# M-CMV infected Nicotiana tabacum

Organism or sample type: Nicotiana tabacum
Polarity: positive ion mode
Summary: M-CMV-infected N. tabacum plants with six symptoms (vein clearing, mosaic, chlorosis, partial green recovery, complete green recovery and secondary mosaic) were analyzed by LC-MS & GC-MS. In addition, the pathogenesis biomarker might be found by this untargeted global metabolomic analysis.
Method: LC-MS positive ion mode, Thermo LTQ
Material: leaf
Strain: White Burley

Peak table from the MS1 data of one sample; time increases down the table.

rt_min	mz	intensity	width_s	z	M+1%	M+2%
3.64	225.2	2.0e4	5	-	-	-
3.64	122.1	1.7e4	22	-	-	-
3.64	410.3	1.3e4	2	-	-	-
3.64	126.1	1.0e4	60	-	-	-
3.64	759.3	1.0e4	9	-	-	-
3.65	90.1	2.3e4	59	-	-	-
3.65	343.3	2.0e4	2	-	-	-
3.65	139.1	1.6e4	62	-	-	-
3.65	298.3	1.4e4	5	-	-	-
3.65	231.2	1.0e4	6	-	-	-
3.65	364.3	9.7e3	4	-	-	-
3.65	94.1	1.9e4	8	-	-	-
3.65	686.3	1.8e4	3	-	-	-
3.65	266.2	1.1e4	8	-	-	-
3.65	666.2	1.0e4	3	1	67	-
3.66	327.3	3.4e4	2	1	34	-
3.66	299.3	2.8e4	2	-	-	-
3.66	300.3	2.1e4	3	-	-	-
3.66	80.2	1.2e4	6	-	-	-
3.66	459.4	1.0e4	8	-	-	-
3.67	306.4	4.2e4	2	1	24	-
3.67	290.2	1.3e4	5	-	-	-
3.67	750.3	1.2e4	3	-	-	-
3.68	839.4	2.5e4	3	-	-	-
3.68	325.3	1.4e4	3	-	-	-
3.68	356.4	1.3e4	2	-	-	-
3.68	334.2	1.1e4	4	-	-	-
3.68	411.4	5.4e4	2	1	20	-
3.68	406.0	2.7e4	2	1	37	-
3.68	478.4	1.3e4	4	-	-	-
3.69	822.8	4.4e4	2	-	-	-
3.69	823.4	4.1e4	2	1	78	26
3.69	378.2	2.6e4	2	-	-	-
3.69	271.4	1.8e4	10	-	-	-
3.69	230.2	1.3e4	5	-	-	-
3.69	611.3	9.9e3	4	-	-	-
3.70	434.3	4.1e4	2	1	24	9
3.70	379.2	3.5e4	2	-	-	-
3.70	439.4	2.8e4	2	1	31	-
3.70	413.4	2.3e4	4	-	-	-
3.70	845.6	1.9e4	2	1	53	-
3.70	273.2	1.4e4	5	-	-	-
3.70	472.3	1.3e4	3	-	-	-
3.70	687.4	1.2e4	6	-	-	-
3.70	162.1	1.9e4	7	-	-	-
3.71	236.2	3.8e4	3	-	-	-
3.71	105.2	3.1e4	5	-	-	-
3.71	145.1	2.5e4	7	-	-	-
3.71	272.0	1.8e4	9	-	-	-
3.72	659.2	3.0e4	2	-	-	-
3.72	241.1	1.4e4	4	-	-	-
3.72	405.4	1.0e4	4	-	-	-
3.72	855.4	9.8e3	3	-	-	-
3.72	787.6	9.6e3	3	-	-	-
3.73	805.4	1.2e4	3	1	75	-
3.73	350.5	1.9e4	2	1	37	-
3.73	468.2	1.4e4	3	-	-	-
3.73	498.3	1.0e4	3	-	-	-
3.74	360.1	2.6e4	2	1	36	-
3.74	365.3	2.4e4	2	-	-	-
3.74	757.7	1.6e4	4	-	-	-
3.74	387.3	1.3e4	5	-	-	-
3.74	386.3	1.2e4	4	-	-	-
3.74	761.3	9.8e3	3	-	-	-
3.75	455.3	2.1e4	2	-	-	-
3.75	892.9	1.7e4	3	-	-	-
3.75	517.3	1.5e4	4	-	-	-
3.75	546.4	1.3e4	3	1	49	-
3.76	595.1	1.8e4	2	1	46	-
3.76	401.6	2.6e4	1	-	-	-
3.76	285.2	2.1e4	4	-	-	-
3.76	176.1	1.7e4	5	-	-	-
3.76	247.1	1.3e4	4	-	-	-
3.76	617.4	9.6e3	3	-	-	-
3.77	821.4	2.6e4	3	-	-	-
3.77	270.2	1.9e4	2	-	-	-
3.77	240.2	1.3e4	4	-	-	-
3.77	838.6	1.2e4	2	-	-	-
3.77	861.7	1.1e4	3	1	58	-
3.77	284.2	9.6e3	5	-	-	-
3.78	839.3	4.5e4	2	1	46	-
3.79	236.2	4.4e4	2	-	-	-
3.79	492.5	2.4e4	2	-	-	-
3.79	493.5	2.1e4	2	1	42	-
3.79	271.3	1.3e4	14	-	-	-
3.79	495.4	1.7e4	2	1	32	-
3.79	362.2	1.6e4	2	-	-	-
3.79	241.2	1.5e4	2	-	-	-
3.80	226.2	1.8e4	5	-	-	-
3.80	437.4	1.3e4	3	-	-	-
3.81	225.1	3.0e4	3	-	-	-
3.81	119.0	1.3e4	34	-	-	-
3.82	619.1	2.0e4	2	1	41	-
3.82	315.4	1.9e4	3	-	-	-
3.82	464.0	1.0e4	4	-	-	-
3.82	926.1	2.9e4	2	1	48	-
3.82	370.7	2.6e4	3	-	-	-
3.82	423.4	2.0e4	2	1	44	-
3.83	172.1	5.4e4	2	-	-	-
3.83	168.1	3.8e4	4	-	-	-
3.83	534.1	3.4e4	3	1	45	-
3.83	300.1	2.9e4	2	-	-	-
3.83	298.1	1.4e4	3	-	-	-
3.83	283.3	1.2e4	3	-	-	-
3.83	313.0	1.2e4	2	-	-	-
3.84	246.2	1.1e4	9	-	-	-
3.85	185.1	4.7e4	14	-	-	-
3.85	314.3	1.5e4	3	-	-	-
3.85	518.2	1.2e4	4	-	-	-
3.85	258.1	3.0e4	3	-	-	-
3.85	345.3	1.9e4	2	-	-	-
3.85	263.2	1.8e4	3	-	-	-
3.85	92.3	1.7e4	6	-	-	-
3.85	539.4	1.4e4	4	-	-	-
3.85	346.3	1.2e4	2	-	-	-
3.85	384.3	1.2e4	2	-	-	-
3.86	378.1	4.7e4	3	1	42	17
3.86	259.2	3.1e4	2	-	-	-
3.86	376.2	2.9e4	2	-	-	-
3.86	377.2	2.8e4	2	-	-	-
3.86	383.3	2.6e4	2	-	-	-
3.86	360.3	2.2e4	2	-	-	-
3.86	361.4	2.2e4	2	-	-	-
3.86	241.2	1.7e4	6	-	-	-
3.86	382.3	1.6e4	2	-	-	-
3.86	411.4	1.5e4	4	-	-	-
3.86	406.4	1.4e4	3	-	-	-
3.86	359.3	1.3e4	4	-	-	-
3.86	517.3	1.3e4	2	-	-	-
3.86	381.3	1.0e4	4	-	-	-
3.87	319.1	5.8e4	2	-	-	-
3.87	387.3	1.5e4	4	-	-	-
3.87	237.2	1.2e4	10	-	-	-
3.87	341.3	1.2e4	2	-	-	-
3.87	260.2	1.0e4	4	-	-	-
3.87	389.3	5.6e4	2	-	-	-
3.87	209.1	3.8e4	2	-	-	-
3.87	390.4	2.8e4	2	-	-	-
3.87	239.2	2.8e4	3	-	-	-
3.87	445.4	2.4e4	3	1	44	-
3.87	520.3	1.3e4	3	-	-	-
3.87	123.1	1.2e4	21	-	-	-
3.88	397.4	2.4e4	2	1	39	-
3.88	666.3	1.6e4	4	-	-	-
3.88	295.2	1.5e4	9	-	-	-
3.88	787.2	1.1e4	1	1	53	-
3.88	804.3	9.6e3	3	-	-	-
3.89	843.4	2.0e4	3	1	61	-
3.89	321.2	1.9e4	2	-	-	-
3.89	837.4	1.0e4	6	-	-	-
3.90	823.2	4.5e4	2	1	30	23
3.90	838.4	1.9e4	3	-	-	-
3.90	103.1	1.7e4	82	-	-	-
3.90	839.7	1.6e4	2	-	-	-
3.90	127.1	1.6e4	50	-	-	-
3.90	313.2	1.6e4	3	-	-	-
3.90	114.0	1.6e4	33	-	-	-
3.90	611.3	9.7e3	9	1	56	-
3.90	501.3	2.3e4	2	1	30	-
3.90	86.3	1.9e4	6	-	-	-
3.90	510.3	1.6e4	2	-	-	-
3.90	845.7	1.1e4	3	1	68	-
3.91	179.2	1.8e4	35	-	-	-
3.91	250.2	1.1e4	2	-	-	-
3.91	521.1	1.0e4	5	1	46	-
3.92	476.4	3.8e4	2	-	-	-
3.92	477.5	3.2e4	2	-	-	-
3.92	193.3	3.1e4	2	-	-	-
3.92	478.6	3.0e4	2	-	-	-
3.92	439.5	9.8e3	3	-	-	-
3.93	468.3	1.4e4	3	-	-	-
3.93	233.2	4.1e4	2	-	-	-
3.93	467.6	2.5e4	3	-	-	-
3.93	519.2	2.4e4	2	-	-	-
3.93	216.2	2.2e4	4	-	-	-
3.93	293.4	1.8e4	2	-	-	-
3.93	98.9	1.5e4	92	-	-	-
3.93	524.4	1.1e4	4	-	-	-
3.93	638.6	1.1e4	3	-	-	-
3.93	125.1	1.1e4	32	-	-	-
3.93	541.4	1.0e4	3	-	-	-
3.94	823.4	2.8e4	2	-	-	-
3.94	362.3	2.4e4	3	-	-	-
3.94	160.2	1.7e4	40	-	-	-
3.94	414.3	1.6e4	2	-	-	-
3.94	363.3	1.5e4	4	1	38	-
3.94	282.2	1.1e4	4	-	-	-
3.94	405.3	9.9e3	6	-	-	-
3.95	318.4	2.8e4	2	-	-	-
3.95	341.4	1.9e4	3	-	-	-
3.95	286.5	1.7e4	9	-	-	-
3.95	213.1	1.5e4	17	-	-	-
3.95	451.2	1.4e4	2	-	-	-
3.95	351.2	2.1e4	3	-	-	-
3.95	357.3	1.9e4	3	-	-	-
3.95	317.3	1.6e4	2	-	-	-
3.95	433.4	1.1e4	3	-	-	-
3.95	367.3	9.7e3	3	-	-	-
3.96	355.3	3.5e4	2	-	-	-
3.96	356.3	3.4e4	2	-	-	-
3.96	316.3	2.2e4	2	-	-	-
3.96	333.2	2.1e4	2	-	-	-
3.96	315.3	1.5e4	3	-	-	-
3.96	352.2	1.3e4	2	-	-	-
3.96	334.3	1.3e4	2	-	-	-
3.96	339.3	1.2e4	3	-	-	-
3.96	340.3	1.2e4	4	-	-	-
3.96	358.4	9.9e3	3	-	-	-
3.97	238.2	3.2e4	2	-	-	-
3.97	306.1	2.1e4	2	-	-	-
3.97	489.2	1.6e4	4	-	-	-
3.97	310.2	1.4e4	3	-	-	-
3.97	839.3	1.4e4	5	1	76	-
3.99	318.4	4.9e4	2	-	-	-
3.99	303.4	4.8e4	4	-	-	-
3.99	394.3	1.4e4	4	-	-	-
3.99	623.7	1.3e4	3	-	-	-
3.99	684.3	1.1e4	9	-	-	-
3.99	387.2	1.0e4	4	-	-	-
4.00	604.1	4.4e4	2	1	43	-
4.00	603.1	4.2e4	2	-	-	-
4.00	457.3	3.2e4	2	1	33	-
4.00	299.3	2.4e4	3	-	-	-
4.00	602.2	1.9e4	2	-	-	-
4.00	401.3	1.3e4	2	-	-	-
4.00	404.2	1.0e4	3	-	-	-
4.00	624.6	3.6e4	3	-	-	-
4.00	323.4	2.7e4	3	-	-	-
4.00	479.4	1.9e4	2	-	-	-
4.00	262.2	1.4e4	3	-	-	-
4.00	480.3	9.6e3	4	-	-	-
4.01	264.2	2.9e4	2	-	-	-
4.01	296.0	1.7e4	3	-	-	-
4.01	494.3	1.3e4	3	-	-	-
4.01	265.3	1.1e4	4	-	-	-
4.02	221.3	2.4e4	4	-	-	-
4.02	511.4	9.8e3	3	-	-	-
4.02	282.2	3.5e4	2	-	-	-
4.02	413.4	2.4e4	4	-	-	-
4.02	85.0	2.1e4	60	-	-	-
4.02	281.3	1.6e4	3	-	-	-
4.02	408.2	1.0e4	3	-	-	-
4.02	805.5	1.0e4	8	-	-	-
4.03	224.1	3.8e4	3	-	-	-
4.03	225.1	3.4e4	3	-	-	-
4.03	287.1	3.4e4	7	-	-	-
4.03	247.2	3.1e4	2	-	-	-
4.03	246.2	2.5e4	3	-	-	-
4.03	346.2	1.7e4	5	-	-	-
4.03	512.3	1.1e4	4	-	-	-
4.03	366.3	1.0e4	4	-	-	-
4.04	308.2	2.7e4	2	-	-	-
4.04	313.3	1.1e4	2	-	-	-
4.05	147.1	2.1e4	33	-	-	-
4.05	458.6	1.8e4	4	-	-	-
4.05	230.2	1.3e4	4	-	-	-
4.05	523.5	1.3e4	8	-	-	-
4.05	535.3	1.0e4	5	-	-	-
4.05	475.7	2.9e4	2	1	39	-
4.05	86.3	2.0e4	12	-	-	-
4.05	477.5	1.1e4	2	-	-	-
4.06	845.6	1.7e4	2	1	65	-
4.06	533.5	1.6e4	3	-	-	-
4.06	373.4	1.2e4	4	-	-	-
4.06	368.4	1.1e4	5	-	-	-
4.06	369.3	9.6e3	4	-	-	-
4.07	318.3	1.4e4	3	-	-	-
4.07	339.3	1.2e4	3	-	-	-
4.08	87.0	4.3e4	4	-	-	-
4.08	534.1	2.6e4	2	-	-	-
4.08	192.1	1.6e4	6	-	-	-
4.08	462.3	1.0e4	13	-	-	-
4.08	463.2	9.5e3	5	-	-	-
4.08	294.3	2.4e4	2	-	-	-
4.08	404.4	1.7e4	3	-	-	-
4.08	539.4	1.4e4	6	-	-	-
4.08	307.3	1.1e4	2	-	-	-
4.09	392.2	4.0e4	2	1	32	-
4.09	308.1	1.9e4	2	-	-	-
4.09	981.4	1.6e4	3	1	60	-
4.09	295.2	1.6e4	9	-	-	-
4.10	92.2	2.1e4	6	-	-	-
4.10	107.0	1.4e4	9	-	-	-
4.10	377.3	1.3e4	4	1	40	-
4.11	610.3	1.1e4	10	-	-	-
4.11	244.1	5.0e4	2	1	22	-
4.11	249.2	3.3e4	2	-	-	-
4.11	269.2	1.7e4	2	-	-	-
4.11	537.3	1.6e4	6	-	-	-
4.11	874.4	1.4e4	4	1	78	-
4.11	524.5	1.4e4	2	-	-	-
4.11	865.4	1.1e4	5	-	-	-
4.11	354.3	1.1e4	3	-	-	-
4.11	243.3	1.0e4	6	-	-	-
4.12	837.3	3.0e4	2	-	-	-
4.12	268.1	2.1e4	2	-	-	-
4.12	545.5	1.4e4	4	-	-	-
4.12	273.2	1.0e4	4	-	-	-
4.13	298.2	1.8e4	2	-	-	-
4.13	292.3	1.5e4	2	-	-	-
4.13	397.3	1.4e4	5	-	-	-
4.13	299.2	1.4e4	3	-	-	-
4.13	290.3	1.1e4	2	-	-	-
4.13	538.3	9.8e3	5	-	-	-
4.15	286.4	1.7e4	3	-	-	-
4.15	400.2	1.0e4	3	-	-	-
4.16	431.9	1.0e4	3	-	-	-
4.17	593.2	5.6e4	2	1	27	-
4.17	599.3	1.4e4	5	-	-	-
4.17	548.1	4.0e4	2	1	46	-
4.17	553.4	2.2e4	2	1	46	-
4.17	687.3	1.2e4	2	-	-	-
4.17	897.9	1.1e4	3	1	69	-
4.18	294.0	4.0e4	2	-	-	-
4.18	216.2	3.4e4	2	-	-	-
4.18	389.3	2.4e4	3	-	-	-
4.18	494.4	1.9e4	3	-	-	-
4.18	345.3	1.7e4	2	-	-	-
4.18	525.5	1.4e4	3	-	-	-
4.18	238.2	1.3e4	2	-	-	-
4.18	483.2	1.2e4	5	-	-	-
4.18	412.4	1.1e4	4	-	-	-
4.19	116.0	4.5e4	84	-	-	-
4.19	241.1	3.3e4	3	-	-	-
4.19	670.3	1.6e4	2	1	64	-
4.19	299.2	1.3e4	3	-	-	-
4.19	242.2	1.3e4	5	-	-	-
4.19	681.5	1.2e4	3	-	-	-
4.19	353.3	5.0e4	2	1	31	-
4.19	805.4	1.5e4	3	1	57	-
4.19	295.1	1.4e4	10	-	-	-
4.19	545.5	1.4e4	2	-	-	-
4.19	505.3	9.5e3	7	-	-	-
4.20	331.3	1.6e4	3	-	-	-
4.20	373.4	1.2e4	3	-	-	-
4.20	606.2	1.1e4	3	1	37	-
4.20	839.3	1.0e4	3	-	-	-
4.21	207.2	3.5e4	2	-	-	-
4.21	231.2	1.9e4	3	-	-	-
4.21	362.2	1.3e4	4	-	-	-
4.21	330.4	1.2e4	2	-	-	-
4.21	329.3	1.2e4	3	-	-	-
4.22	226.1	4.3e4	2	-	-	-
4.22	402.2	3.8e4	2	1	25	-
4.22	240.2	2.0e4	4	-	-	-
4.22	254.2	1.9e4	3	-	-	-
4.22	536.1	1.5e4	3	-	-	-
4.22	541.4	1.1e4	4	-	-	-
4.22	401.5	1.0e4	2	-	-	-
4.22	218.1	2.4e4	3	-	-	-
4.22	86.4	2.0e4	4	-	-	-
4.22	433.2	1.5e4	3	-	-	-
4.22	255.2	1.3e4	5	-	-	-
4.22	361.4	1.3e4	4	-	-	-
4.22	432.2	1.2e4	2	-	-	-
4.22	356.5	1.0e4	3	-	-	-
4.23	522.4	1.7e4	3	-	-	-
4.23	193.2	1.6e4	7	-	-	-
4.24	250.1	3.5e4	2	-	-	-
4.24	395.4	1.8e4	3	-	-	-
4.24	390.3	3.4e4	2	-	-	-
4.24	389.4	1.8e4	2	-	-	-
4.24	327.3	1.2e4	3	-	-	-
4.24	243.2	1.0e4	3	-	-	-
4.24	388.3	9.6e3	3	-	-	-
4.25	821.3	1.6e4	3	1	59	-
4.25	375.3	1.1e4	7	-	-	-
4.25	367.4	9.6e3	8	-	-	-
4.26	238.2	3.2e4	2	-	-	-
4.26	414.2	1.2e4	3	-	-	-
4.26	260.2	1.1e4	3	-	-	-
4.27	237.2	1.8e4	3	-	-	-
4.27	406.3	1.5e4	2	-	-	-
4.27	687.5	1.3e4	3	-	-	-
4.27	411.3	1.1e4	3	-	-	-
4.28	433.4	3.3e4	2	-	-	-
4.28	346.2	1.3e4	4	-	-	-
4.28	418.3	1.1e4	3	-	-	-
4.29	223.2	1.7e4	5	-	-	-
4.29	955.6	1.6e4	3	-	-	-
4.29	954.6	1.5e4	3	-	-	-
4.29	464.2	1.2e4	3	-	-	-
4.29	268.2	1.1e4	3	-	-	-
4.30	492.3	1.6e4	3	-	-	-
4.30	298.2	1.5e4	3	-	-	-
4.30	512.6	9.9e3	3	-	-	-
4.30	709.3	1.1e4	3	-	-	-
4.32	344.3	1.3e4	3	-	-	-
4.32	390.2	3.3e4	3	-	-	-
4.32	413.4	2.1e4	3	-	-	-
4.32	208.1	2.1e4	4	-	-	-
4.32	226.2	2.0e4	3	-	-	-
4.32	101.1	2.0e4	44	-	-	-
4.32	856.1	1.8e4	2	-	-	-
4.32	406.3	1.7e4	3	-	-	-
4.33	334.4	3.1e4	2	1	19	-
4.33	405.3	2.5e4	2	-	-	-
4.33	300.2	2.0e4	2	-	-	-
4.33	404.3	1.1e4	3	-	-	-
4.34	286.3	2.2e4	3	-	-	-
